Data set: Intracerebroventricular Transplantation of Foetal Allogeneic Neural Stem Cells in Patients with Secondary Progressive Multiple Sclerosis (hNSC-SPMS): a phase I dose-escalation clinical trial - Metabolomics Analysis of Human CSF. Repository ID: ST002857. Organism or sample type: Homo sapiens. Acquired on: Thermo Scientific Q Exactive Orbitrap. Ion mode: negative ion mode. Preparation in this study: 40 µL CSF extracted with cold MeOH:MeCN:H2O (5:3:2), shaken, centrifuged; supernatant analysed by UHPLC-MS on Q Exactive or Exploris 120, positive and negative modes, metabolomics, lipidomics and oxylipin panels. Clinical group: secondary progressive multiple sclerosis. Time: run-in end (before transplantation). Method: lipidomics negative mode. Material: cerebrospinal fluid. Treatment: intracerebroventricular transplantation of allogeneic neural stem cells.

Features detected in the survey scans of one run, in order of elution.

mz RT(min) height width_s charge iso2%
374.9928 4.71 1.0e5 3 1 50
219.9774 4.71 9.1e4 32 - -
344.9996 4.71 7.0e4 3 1 -
220.9958 4.71 5.7e4 26 - -
157.0349 4.71 4.7e4 4 - -
329.0221 4.71 4.5e4 3 1 -
377.9855 4.71 2.7e4 4 - -
394.9819 4.71 2.4e4 3 - -
346.0123 4.71 2.3e4 3 - -
501.0266 4.71 1.7e4 2 - -
476.9851 4.71 1.7e4 2 - -
192.9944 4.71 1.7e4 48 - -
247.0139 4.71 1.7e4 4 - -
212.9476 4.71 1.3e4 5 - -
517.0046 4.71 1.3e4 2 - -
172.9935 4.71 1.2e4 9 - -
171.0142 4.71 1.2e4 3 - -
188.9713 4.71 1.0e4 6 - -
364.9889 4.71 8.5e3 2 - -
245.1062 4.71 7.7e3 4 - -
238.9898 4.71 5.2e4 4 - -
441.0184 4.71 4.6e4 3 - -
379.0043 4.71 3.6e4 3 - -
318.9939 4.71 3.1e4 4 - -
392.9659 4.71 3.1e4 4 - -
194.9814 4.71 2.9e4 4 - -
425.0409 4.71 2.8e4 2 - -
174.9918 4.71 2.7e4 4 - -
378.9841 4.71 2.5e4 4 - -
284.9911 4.71 2.4e4 3 - -
222.9769 4.71 2.3e4 4 - -
393.9629 4.71 2.1e4 6 - -
258.9842 4.71 1.9e4 2 - -
456.9959 4.71 1.6e4 2 - -
286.0008 4.71 1.6e4 25 - -
366.9942 4.71 1.5e4 2 - -
427.0029 4.71 1.4e4 2 - -
304.9784 4.71 1.3e4 2 - -
394.9612 4.71 1.3e4 4 - -
274.9622 4.71 1.2e4 2 - -
231.0906 4.71 1.1e4 4 - -
259.1220 4.71 1.1e4 6 - -
365.0322 4.72 6.7e4 2 - -
269.0135 4.72 4.5e4 3 - -
237.9925 4.72 4.3e4 4 - -
303.0229 4.72 3.3e4 3 - -
243.9532 4.72 2.3e4 10 - -
254.9488 4.72 2.3e4 3 - -
194.9279 4.72 2.2e4 2 - -
190.9856 4.72 1.8e4 4 - -
237.9503 4.72 1.3e4 30 - -
341.1095 4.72 1.3e4 4 - -
352.9335 4.72 1.3e4 2 - -
279.0760 4.72 1.3e4 3 - -
240.9688 4.72 9.9e3 7 - -
156.9900 4.72 8.6e3 13 - -
305.0235 4.73 7.8e4 32 - -
381.0106 4.73 4.6e4 2 - -
316.9792 4.73 4.6e4 3 - -
400.9988 4.73 4.0e4 3 - -
238.9691 4.73 3.8e4 4 - -
238.8920 4.73 3.7e4 3 - -
325.0172 4.73 3.3e4 2 - -
447.0355 4.73 3.2e4 3 - -
178.9500 4.73 3.2e4 2 - -
398.9823 4.73 2.9e4 2 - -
260.9540 4.73 2.8e4 2 - -
142.0193 4.73 2.4e4 13 - -
174.9540 4.73 2.3e4 6 - -
463.0128 4.73 2.3e4 2 - -
271.9411 4.73 2.2e4 4 - -
407.0206 4.73 2.2e4 4 - -
276.9316 4.73 2.2e4 2 - -
317.9768 4.73 2.2e4 4 - -
161.0097 4.73 2.1e4 2 - -
291.0081 4.73 1.6e4 2 - -
243.0138 4.73 1.5e4 2 - -
229.9297 4.73 1.5e4 4 - -
127.0002 4.73 1.5e4 2 - -
393.0048 4.73 1.3e4 2 - -
215.0047 4.73 1.3e4 2 - -
168.0020 4.73 1.2e4 3 - -
220.9604 4.73 1.1e4 3 - -
141.0523 4.74 5.2e4 8 - -
282.9488 4.74 2.7e4 4 - -
260.8739 4.74 1.7e4 3 - -
172.9573 4.74 1.3e4 4 - -
196.9940 4.74 1.3e4 3 - -
174.9333 4.74 1.0e4 8 - -
181.0088 4.74 9.3e3 8 - -
156.9801 4.75 1.8e4 10 - -
226.1083 4.75 1.0e4 15 - -
341.2085 4.75 9.4e3 5 - -
280.1670 4.75 9.0e3 5 - -
308.1621 4.75 7.9e3 3 - -
217.1193 4.75 7.3e3 3 - -
212.0927 4.75 7.0e3 3 - -
159.9748 4.76 4.2e4 12 - -
240.1608 4.76 1.3e4 6 - -
373.0630 4.76 1.2e4 14 - -
173.0814 4.76 9.1e3 11 - -
543.1198 4.76 8.7e3 7 - -
204.1236 4.76 8.2e3 4 - -
208.0976 4.76 8.1e3 14 - -
214.1084 4.76 7.9e3 14 - -
305.0601 4.76 7.9e3 3 - -
256.8660 4.76 7.2e3 7 - -
231.1247 4.76 6.3e3 6 - -
327.1931 4.77 9.7e3 5 - -
281.1070 4.77 7.0e3 3 - -
139.0754 4.77 6.5e3 2 - -
235.1089 4.77 6.4e3 5 - -
131.0702 4.77 5.3e3 5 - -
345.0160 4.77 1.6e4 11 - -
427.0189 4.77 7.9e3 9 - -
233.1548 4.77 7.5e3 5 - -
165.0185 4.77 7.2e3 5 - -
134.0600 4.77 6.8e3 6 - -
633.0362 4.77 5.1e3 2 - -
135.0472 4.78 1.7e4 34 - -
507.0855 4.78 1.1e4 11 - -
438.8225 4.78 7.1e3 14 - -
211.1701 4.78 7.0e3 8 - -
130.0862 4.78 7.0e3 5 - -
375.0422 4.79 1.1e4 15 - -
747.1375 4.79 1.0e4 10 - -
150.9879 4.79 8.1e3 11 - -
145.0860 4.79 7.8e3 9 - -
328.9848 4.79 2.6e4 12 - -
595.1007 4.79 2.1e4 12 1 -
434.2187 4.79 1.4e4 12 - -
596.1219 4.79 1.1e4 9 - -
431.0331 4.79 1.0e4 13 - -
179.0559 4.79 7.4e3 6 - -
225.1495 4.79 6.6e3 11 - -
492.9912 4.79 6.5e3 3 - -
611.1333 4.80 1.0e4 8 - -
434.9487 4.80 9.9e3 12 - -
223.1199 4.80 9.3e3 6 - -
433.1212 4.80 9.1e3 14 - -
448.0829 4.80 7.6e3 9 - -
361.2602 4.80 7.3e3 11 - -
316.0581 4.80 7.0e3 2 - -
581.1048 4.81 2.2e4 10 - -
449.0438 4.81 2.1e4 7 - -
392.0740 4.81 1.1e4 14 - -
254.2208 4.81 6.5e3 7 - -
671.1001 4.82 4.6e4 8 1 46
389.2914 4.82 4.6e4 8 1 -
247.0179 4.82 1.6e4 13 - -
387.0977 4.82 1.6e4 12 - -
582.1049 4.82 1.4e4 9 - -
300.0440 4.82 1.3e4 15 - -
222.6786 4.82 1.0e4 2 - -
433.0668 4.82 8.7e3 14 - -
803.1604 4.82 8.4e3 5 - -
196.9015 4.82 7.9e3 10 - -
159.9383 4.82 7.4e3 3 - -
249.1246 4.82 5.9e3 4 - -
243.0535 4.82 9.4e3 9 - -
183.1384 4.82 7.5e3 9 - -
206.1183 4.82 7.2e3 4 - -
612.1342 4.82 6.7e3 4 - -
331.9594 4.82 6.0e3 6 - -
187.1082 4.82 5.5e3 2 - -
411.0243 4.83 1.1e4 12 - -
505.0517 4.83 8.0e3 6 - -
238.1449 4.83 7.0e3 9 - -
210.0663 4.83 5.7e3 5 - -
268.1670 4.83 5.6e3 3 - -
597.1004 4.84 8.6e3 9 - -
669.1210 4.84 8.1e3 9 - -
166.0614 4.84 5.8e3 4 - -
583.1024 4.84 8.6e3 8 - -
450.0439 4.84 8.0e3 5 - -
247.0541 4.84 6.8e3 5 - -
189.0775 4.84 6.6e3 4 - -
299.0512 4.85 7.1e3 4 - -
176.8583 4.86 7.4e3 7 - -
334.8968 4.86 6.5e3 6 - -
192.9109 4.87 8.6e3 7 - -
221.0668 4.87 8.3e3 15 - -
352.9822 4.87 7.5e3 9 - -
242.8667 4.87 5.7e3 2 - -
266.8624 4.88 6.5e3 3 - -
405.2862 4.88 6.3e3 6 - -
145.0761 4.88 6.0e3 4 - -
217.0980 4.88 5.7e3 3 - -
159.0555 4.89 6.6e3 3 - -
301.0060 4.89 6.0e3 5 - -
196.1338 4.89 5.7e3 5 - -
243.1604 4.89 6.5e3 9 - -
256.1557 4.89 5.1e3 5 - -
212.1117 4.89 4.6e3 3 - -
449.0623 4.90 8.1e3 10 - -
165.0185 4.90 5.9e3 3 - -
302.9171 4.91 7.7e3 6 - -
179.8596 4.91 6.2e3 6 - -
181.0612 4.91 5.0e3 4 - -
213.1131 4.92 6.1e3 3 - -
268.1670 4.94 6.3e3 2 - -
160.9346 4.96 7.1e3 7 - -
